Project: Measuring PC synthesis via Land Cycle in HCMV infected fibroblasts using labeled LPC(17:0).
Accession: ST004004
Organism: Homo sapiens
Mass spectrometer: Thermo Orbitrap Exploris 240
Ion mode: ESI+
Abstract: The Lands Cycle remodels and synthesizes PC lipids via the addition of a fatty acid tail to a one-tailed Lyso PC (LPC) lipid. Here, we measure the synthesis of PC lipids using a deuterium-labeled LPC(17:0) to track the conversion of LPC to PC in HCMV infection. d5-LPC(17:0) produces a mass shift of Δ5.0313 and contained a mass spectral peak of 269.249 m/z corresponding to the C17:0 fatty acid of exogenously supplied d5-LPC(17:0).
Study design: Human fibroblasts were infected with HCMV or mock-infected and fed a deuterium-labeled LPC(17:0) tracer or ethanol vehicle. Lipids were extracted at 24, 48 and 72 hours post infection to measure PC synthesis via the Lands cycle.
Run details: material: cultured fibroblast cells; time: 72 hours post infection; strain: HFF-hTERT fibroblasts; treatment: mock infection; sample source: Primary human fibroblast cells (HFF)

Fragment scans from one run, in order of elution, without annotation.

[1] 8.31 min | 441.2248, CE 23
61.621: 11; 69.609: 11; 99.607: 11; 153.078: 11; 335.587: 11; 441.224: 1000

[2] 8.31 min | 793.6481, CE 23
184.073: 1000; 264.268: 99; 265.272: 46; 613.610: 52; 793.655: 276

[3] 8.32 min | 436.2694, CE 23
60.927: 787; 127.886: 1000; 214.077: 869; 245.140: 793; 259.727: 968; 310.166: 854; 359.207: 884; 372.240: 917

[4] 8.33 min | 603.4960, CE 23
603.495: 1000

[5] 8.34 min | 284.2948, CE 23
284.295: 1000

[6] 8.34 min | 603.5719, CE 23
603.495: 1000

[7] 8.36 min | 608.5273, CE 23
130.078: 7; 204.198: 7; 264.269: 10; 283.246: 7; 305.213: 8; 446.098: 7; 485.013: 8; 495.265: 10; 496.270: 41; 552.331: 54; 608.526: 1000

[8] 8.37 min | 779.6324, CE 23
184.073: 1000; 736.534: 38; 779.636: 229

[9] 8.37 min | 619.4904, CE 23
619.490: 1000

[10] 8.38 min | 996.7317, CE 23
835.668: 8; 996.732: 1000

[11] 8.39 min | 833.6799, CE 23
184.073: 1000; 355.070: 72; 356.071: 55; 357.067: 32; 747.492: 32; 833.674: 406

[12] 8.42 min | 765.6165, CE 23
102.128: 70; 184.073: 1000; 765.618: 251
